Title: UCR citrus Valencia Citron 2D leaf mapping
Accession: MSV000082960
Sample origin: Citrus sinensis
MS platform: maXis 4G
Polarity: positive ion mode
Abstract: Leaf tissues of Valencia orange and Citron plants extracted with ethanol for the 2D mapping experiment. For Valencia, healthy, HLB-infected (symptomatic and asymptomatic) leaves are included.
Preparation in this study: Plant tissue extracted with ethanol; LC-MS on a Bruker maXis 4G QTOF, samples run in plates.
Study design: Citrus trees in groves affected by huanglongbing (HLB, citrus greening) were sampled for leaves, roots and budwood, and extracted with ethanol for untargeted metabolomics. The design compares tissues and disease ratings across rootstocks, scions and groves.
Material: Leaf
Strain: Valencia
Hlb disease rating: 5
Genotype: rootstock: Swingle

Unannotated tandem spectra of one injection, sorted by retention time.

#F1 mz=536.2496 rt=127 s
     Mass intensity
 109.0649         2
 115.0381         4
 121.0276        32
 121.0640        20
 122.0692         3
 127.0377         4
 147.0438         3
 149.1291         3
 152.1060        16
 161.1302         4
 163.0474         3
 191.1397         2
 207.0677         5
 207.1368         9
 209.1509         4
 213.0746        21
 214.0778         4
 223.0944        55
 224.1001         4
 227.1625         3
 234.1112         2
 235.1395         3
 292.1099         4
 299.0863         3
 305.0910         2
 325.1176         3
 367.1370         7
 385.1497         4
 518.2307         3
 525.1506         3
 533.1630         3
 533.2043         3
 534.1887         6
 536.2471       100

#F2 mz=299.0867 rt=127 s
     Mass intensity
  87.0419         8
  93.0688         7
 121.0614        20
 123.0431        10
 134.0585         8
 147.0332        12
 149.0548         7
 187.0385        10
 188.0717        10
 189.1243        12
 201.0066        10
 205.0263         7
 207.0833         8
 208.0411         7
 209.0426         8
 219.0171         9
 222.0768         7
 234.1128        10
 245.0926         8
 245.1603         9
 256.0692        13
 262.1049         8
 267.0466         7
 267.0845        10
 269.0651        13
 269.1328         9
 271.0515         7
 279.0930        22
 280.0970         8
 281.0878         9
 281.1098         8
 285.0135         8
 288.0703        12
 290.3173         8
 297.0848         7
 299.0860       100

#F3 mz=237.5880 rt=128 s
     Mass intensity
 127.0318        29
 175.0382        16
 186.1055        26
 187.0382        10
 203.0692       100
 204.0715        12
 230.0948        51
 231.0957         5

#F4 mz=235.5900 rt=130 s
     Mass intensity
  91.0540         8
 121.0275         9
 125.0168         4
 126.0234        26
 127.0313        39
 131.0473         5
 147.0374         5
 152.0624        10
 155.0836        28
 165.0715         8
 167.0858         5
 170.0748        10
 175.0395        11
 182.0697         6
 183.0791        28
 184.0519         6
 184.0818         7
 185.0971        84
 186.1045        46
 187.0362         9
 187.1083         6
 197.0533         7
 203.0235         5
 203.0691        98
 204.0726        12
 210.0662         9
 211.0734        68
 212.0802         7
 214.0913         8
 224.0991        18
 226.0609        10
 227.0704        26
 228.0744         4
 229.0859        29
 230.0944       100
 231.0932         7

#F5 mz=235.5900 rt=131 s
     Mass intensity
 126.0232        45
 127.0280        32
 152.0635        12
 153.0718        12
 154.0746        13
 155.0818        22
 157.0651        14
 159.1128        20
 162.1303        11
 168.0853        10
 170.0766        13
 183.0816        32
 184.0591        15
 185.0968       100
 186.1044        64
 187.1058        12
 189.0491        10
 190.0605        12
 193.0497        12
 197.0876        11
 199.0336         9
 199.0762        10
 201.1624        26
 203.0699        38
 210.0665        11
 211.0748        80
 212.0749        13
 214.0965         9
 216.0847        10
 223.0498        11
 224.0996        17
 227.0646        18
 229.0494        17
 229.0865        31
 230.0928        52
 231.0991        17

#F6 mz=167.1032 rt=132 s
     Mass intensity
  84.9574        11
  86.9518         4
 102.9689         6
 123.1199        10
 124.0463         6
 124.0887         4
 125.9817         7
 134.9330         3
 139.0351         5
 142.1195         5
 148.0834         6
 149.1145         4
 162.0027         6
 167.1027       100

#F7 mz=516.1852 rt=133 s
     Mass intensity
 175.0403         5
 175.0608         4
 189.0748         5
 189.1271         9
 190.0821        10
 207.0654         4
 207.1369        16
 216.1044         4
 219.1729         4
 225.1459        10
 234.1113       100
 235.1140        13
 387.2005        15
 396.1726         6
 513.1942         6
 516.1863        79

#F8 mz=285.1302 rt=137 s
     Mass intensity
 113.0586         4
 121.0327         5
 123.0793         5
 127.1236         4
 134.9712         3
 135.0436         6
 136.0403         4
 139.0061         4
 159.0579         4
 163.0243         4
 170.0565         4
 171.0821         3
 187.0602         8
 198.0535         4
 208.1147         4
 214.0568         5
 222.0815         5
 227.0672         6
 229.0867         6
 230.0743         4
 236.0372         4
 238.0469         5
 240.0622         7
 243.0512        20
 244.0939         4
 246.0416         7
 253.0352         5
 255.1713         5
 258.0763         7
 264.0591         4
 268.0805         6
 270.9268         4
 271.0423         9
 273.0853         5
 276.0890         4
 285.1274       100

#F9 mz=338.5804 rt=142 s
     Mass intensity
 121.0305       100
 143.0811        23
 147.0423        34
 161.1287        18
 167.0693        20
 176.0887        21
 177.0543        19
 177.0916        23
 187.0388        26
 189.0559        34
 195.0645        19
 205.0808        24
 219.0130        36
 219.1455        20
 227.0654        18
 233.1240        22
 238.1216        18
 239.0237        23
 240.1133        21
 251.0639        20
 254.1549        19
 279.0291        18
 298.0443        19
 298.0715        24
 301.1486        27
 303.0513        21
 306.0886        23
 311.0958        18
 314.0762        18
 316.0634        20
 317.0447        24
 317.0766        24
 318.0713        43
 321.0176        18
 321.1347        25
 326.0558        23

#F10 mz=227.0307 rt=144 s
     Mass intensity
  77.0378        10
 119.0886        12
 121.1004         9
 122.0697         6
 131.0864         7
 138.9627         7
 145.0645        10
 150.0275         7
 152.0181        10
 158.0667         7
 158.9843         6
 159.9674        10
 162.1005         6
 163.1468         8
 167.0241         6
 167.1020        10
 174.9858        10
 178.0677         7
 180.1414         9
 181.0354        13
 181.9494         7
 184.0741         8
 185.0593         7
 187.0745         7
 189.0543        11
 191.1007        14
 191.1319         9
 199.0316         8
 201.0520         7
 203.0732        10
 207.0972         8
 208.1390         6
 209.1167        16
 209.9832         9
 214.0608        12
 227.0298       100

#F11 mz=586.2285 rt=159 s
     Mass intensity
 119.0466         4
 174.0902         7
 175.0364        27
 176.0445         6
 177.0520         3
 200.1079         5
 207.0640        39
 208.0692         6
 218.1163        25
 219.1194         7
 359.1321         3
 380.1696        82
 381.1770        11
 382.1689         7
 583.2429         3
 586.2269       100

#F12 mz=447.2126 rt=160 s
     Mass intensity
  85.0280         7
  95.0486         6
 116.0462         5
 119.0819        10
 121.0263        11
 121.0607         6
 127.0399         6
 134.0182         5
 134.0597       100
 135.0589         8
 136.0349         5
 150.0546         5
 152.0684         8
 152.1058        24
 155.0847         5
 163.0751         7
 167.1049         5
 174.0317         9
 180.0750         5
 182.0165         5
 183.0639        11
 199.1584         6
 201.0424         7
 243.1283         5
 278.9794         6
 282.0983         7
 283.0806         6
 285.0844         6
 299.1324         5
 385.1454         7
 394.2181         5
 427.2101         5
 444.8128         6
 445.1129        10
 445.1663         5
 447.2143        90

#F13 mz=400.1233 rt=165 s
     Mass intensity
 121.0266         9
 127.0384        11
 134.0596        66
 137.0596         5
 145.0551         6
 147.0902         6
 152.0695       100
 153.0734         7
 201.1583         6
 219.1529         5
 230.1138         4
 231.0450         5
 244.0901         4
 249.0553         8
 254.0640         5
 322.1632         5
 370.0805         4
 398.1736         4

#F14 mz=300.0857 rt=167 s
     Mass intensity
 121.0679        10
 148.0745         5
 159.0726         6
 159.1145         6
 175.0335         5
 176.0736         7
 201.0439         7
 201.0710         6
 201.1653         4
 202.0401         5
 202.1314         4
 207.0641         9
 209.0333         6
 215.0560         4
 226.0482         5
 228.7508         5
 229.0359         9
 231.0995         8
 235.1209         4
 237.0958         6
 243.0128         4
 244.0580        49
 245.0677         8
 255.0349         6
 257.0576         4
 258.0601        10
 261.1316         6
 262.1418         5
 267.0608         5
 271.1888         5
 272.0549        43
 273.0564        11
 275.0886         4
 276.0533         5
 288.1028         6
 300.0866       100

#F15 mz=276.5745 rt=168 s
     Mass intensity
 114.1191         8
 116.9831        14
 119.0467        10
 143.0014        12
 147.0432        33
 157.0398         8
 158.9939        10
 160.0517        10
 161.0074        16
 175.0169        12
 175.0381        55
 175.0749         8
 177.0101         9
 179.0219        40
 179.0715        10
 185.0115        15
 202.0838        12
 203.0227        20
 203.0692        18
 207.0645       100
 208.0639        15
 213.0432         9
 216.0300        11
 221.0301        25
 222.0458        61
 223.0534        12
 231.0542        14
 237.0239        10
 245.0340        14
 256.0563        47
 257.0418         9
 259.1557        11
 263.0409        17
 265.0790        73
 266.0790        12
 274.0698         9

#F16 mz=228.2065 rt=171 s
     Mass intensity
  84.0856         7
 119.0448         5
 127.0348         7
 127.0726        10
 131.0495         4
 144.0579         4
 145.9356         9
 146.0799         4
 147.0283         4
 147.0475         5
 156.1375        12
 159.0433         8
 159.0755         9
 161.1316         5
 163.0407         6
 166.1649         6
 169.0835         8
 175.0382        60
 177.0548         4
 181.1265        12
 183.1503       100
 187.0394         5
 196.0914         5
 201.0517         8
 201.0923         5
 202.1244         7
 204.0111         5
 209.1396         5
 209.1569         5
 211.0708        13
 213.0596         5
 214.0657        13
 216.0829         6
 219.0932         5
 219.1277         9
 228.2047        67

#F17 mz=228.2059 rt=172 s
     Mass intensity
  86.0072         6
  95.0892         7
 105.8598         5
 115.0522         6
 127.0254         4
 133.1023         6
 156.1359        14
 171.0709         6
 175.0343        13
 176.0361         5
 182.1400         6
 183.1482       100
 187.0458         5
 189.0546         9
 192.9680         6
 201.0567         6
 201.0889         6
 209.1170         4
 209.1815         5
 214.0622         7
 219.1194         5
 228.2054        28

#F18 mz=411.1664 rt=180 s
     Mass intensity
 159.0813         5
 163.0380         5
 193.0463        13
 207.1024         7
 219.0638         5
 231.0995         5
 249.0253         4
 249.1114       100
 250.1145        12
 409.1462         5

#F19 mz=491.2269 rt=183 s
     Mass intensity
  81.0336         5
  85.0275         6
  95.0482         6
 105.0338        22
 127.0432         7
 134.0606         8
 145.0280        15
 175.0395        13
 177.0533        75
 178.0559        10
 199.0764         7
 217.0847         9
 224.1067        84
 225.1100        15
 227.0721         9
 242.0844         7
 242.1165        27
 243.1206        18
 245.0793       100
 246.0880         6
 247.0879         8
 254.0827         9
 277.1256         5
 284.0933         7
 308.1003         9
 321.0951         6
 339.1074        10
 340.1129         7
 409.2028        11
 427.2097        18
 428.2054         9
 445.2393         7
 471.2090         6
 472.1246         6
 473.2099        13
 474.2198        13

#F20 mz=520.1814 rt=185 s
     Mass intensity
 105.0326        26
 254.1169       100
 255.1187        17

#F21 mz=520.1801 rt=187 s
     Mass intensity
 105.0330        21
 176.0683         7
 254.1163       100
 255.1205        15

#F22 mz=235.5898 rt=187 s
     Mass intensity
 126.0253        37
 127.0311        16
 130.0743        18
 136.0871        10
 147.1212        12
 149.0992        15
 152.0605        10
 153.0695        20
 155.0836         9
 157.0771        10
 159.0694         9
 165.0701         9
 166.0772        10
 168.0575        11
 170.0715        29
 171.0373         9
 171.0795        11
 177.0004        14
 182.0678        14
 183.0857        13
 184.0603        14
 184.0824        13
 185.0957       100
 186.1030        18
 189.0523        12
 198.0657        11
 202.0516        11
 209.0623        16
 210.0628        26
 211.0743        94
 212.0817        10
 213.0873         9
 226.0594        22
 227.0672        30
 229.0881        22
 230.0910        17

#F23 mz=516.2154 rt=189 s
     Mass intensity
 105.0334        19
 125.9972         5
 133.1494         6
 157.1016         5
 159.0857        12
 165.0488         6
 175.0410         5
 181.0603         6
 182.0691         5
 184.0889        28
 187.0589         6
 189.0538         7
 189.0871         5
 210.0616         7
 211.0714         7
 213.0501         5
 226.0620        18
 227.0632         5
 241.0886        21
 243.0979         6
 254.1153        33
 273.0551         6
 333.1238         5
 352.1289         5
 367.1101        83
 368.1125        20
 426.1807        10
 427.1567         8
 462.1531         6
 472.2278       100
 473.2378        30
 513.1273         7
 513.1595         5
 513.1999         5
 514.2012        13
 516.2192        59

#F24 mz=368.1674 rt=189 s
     Mass intensity
 121.0971        15
 127.0346        17
 137.0909        10
 145.0475        11
 149.0587        12
 149.1366        12
 161.0974         9
 162.0636        10
 175.0402        15
 177.0498        11
 185.1086        16
 203.1060        13
 207.0639        11
 211.0406        10
 217.9616        13
 219.0161        11
 223.0674        10
 251.0610        13
 259.1226        11
 261.1203        20
 293.0353        13
 301.1207        13
 321.1437        12
 342.6582        12
 346.0662        10
 346.1171        11
 346.2863        16
 350.1503        23
 350.3057        16
 355.0830        10
 358.6592        11
 359.1663        29
 359.6683        28
 360.1718        15
 364.1183        10
 368.1635       100

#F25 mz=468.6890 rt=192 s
     Mass intensity
  97.0280         2
 130.0635         7
 147.0452         1
 186.1337         2
 201.1637         4
 203.1843         2
 215.0560         2
 217.0443         2
 219.1752         2
 244.0562         2
 271.0431         2
 287.1304         2
 289.0535         9
 304.0825        13
 305.0854         4
 332.1253         2
 341.1295         2
 366.1211         2
 420.1728         2
 427.2141         2
 428.1745         1
 437.1723         1
 446.6926         1
 448.2919         2
 449.2187         2
 454.6966         4
 455.6981         1
 459.6817         2
 460.1783         6
 460.6745         3
 460.7107         2
 461.7014         2
 466.1284        11
 466.1850         1
 467.1342         7
 468.6896       100

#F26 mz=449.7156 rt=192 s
     Mass intensity
 130.0638         5
 159.0913        10
 176.0690        30
 177.0769         4
 198.1217         5
 226.1218         9
 240.0985         4
 273.0616        61
 274.0667         7
 288.0856       100
 289.0885        12

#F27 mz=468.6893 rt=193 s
     Mass intensity
  97.0277         7
 109.1024         7
 130.0651        24
 155.0816         7
 161.0846         6
 185.1274         7
 189.0518         9
 201.1580        11
 203.1786        12
 207.0195         6
 207.0733         9
 215.1188         6
 221.1264         6
 231.0729         8
 241.1325         7
 289.0529        17
 304.0779        21
 304.1920         7
 319.0992         9
 389.1508        11
 395.6550         6
 399.0937         6
 406.2123         7
 413.1909         9
 423.2128         6
 451.1894        10
 452.1243         7
 454.6903        17
 460.1711        18
 466.0951         7
 466.1456        20
 466.7170        11
 467.0984         8
 467.1303        14
 467.1884        32
 468.6884       100

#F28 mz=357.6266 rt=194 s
     Mass intensity
 105.0323         6
 121.0645         5
 127.0317        31
 129.0267        10
 131.0465         6
 158.9931         5
 177.0532        23
 186.1052        43
 187.0428         6
 187.1059         5
 189.0541        30
 194.1122         5
 199.0389         6
 203.0702        12
 209.0429         6
 213.0684         4
 225.0928         5
 230.0945       100
 231.0989        14
 241.0845         7
 249.0951         5
 255.1024         6
 257.1151        23
 258.1218        14
 265.0910         7
 277.0775         4
 281.1190        24
 282.1169         4
 283.0939         9
 291.0962         5
 299.0840         5
 299.1268        35
 300.1284         8
 301.1209         5
 327.1084         6
 356.1219         6

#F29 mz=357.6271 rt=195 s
     Mass intensity
 123.0797         7
 127.0326        16
 131.0485        11
 177.0530         9
 186.1048        33
 189.0543        17
 203.0674         4
 213.0547         7
 230.0939       100
 231.0968        15
 232.0962         4
 255.1040         7
 257.1184        22
 258.1194         4
 265.0875         5
 281.1148        11
 282.1191         4
 283.1008         6
 299.1293        35
 300.1293        10
 356.1227         6

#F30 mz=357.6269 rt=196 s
     Mass intensity
  98.9774         7
 123.0799        10
 127.0318        13
 131.0447         7
 159.0431         8
 165.0686         6
 169.0596         5
 175.0348         8
 177.0529        30
 178.0672         6
 186.1053        26
 187.0361         6
 189.0550        28
 190.0568         8
 205.0519         6
 213.0562         7
 230.0568         6
 230.0949       100
 231.0989        16
 241.0826        11
 243.0953         6
 255.1020         7
 257.1145        33
 258.1152         8
 259.0953         6
 265.0855         6
 281.1131        17
 283.0961         8
 290.0966         5
 297.0901         6
 299.1289        38
 300.1272         5
 305.1144         6
 319.2321         6
 355.1131         8
 356.1092         7
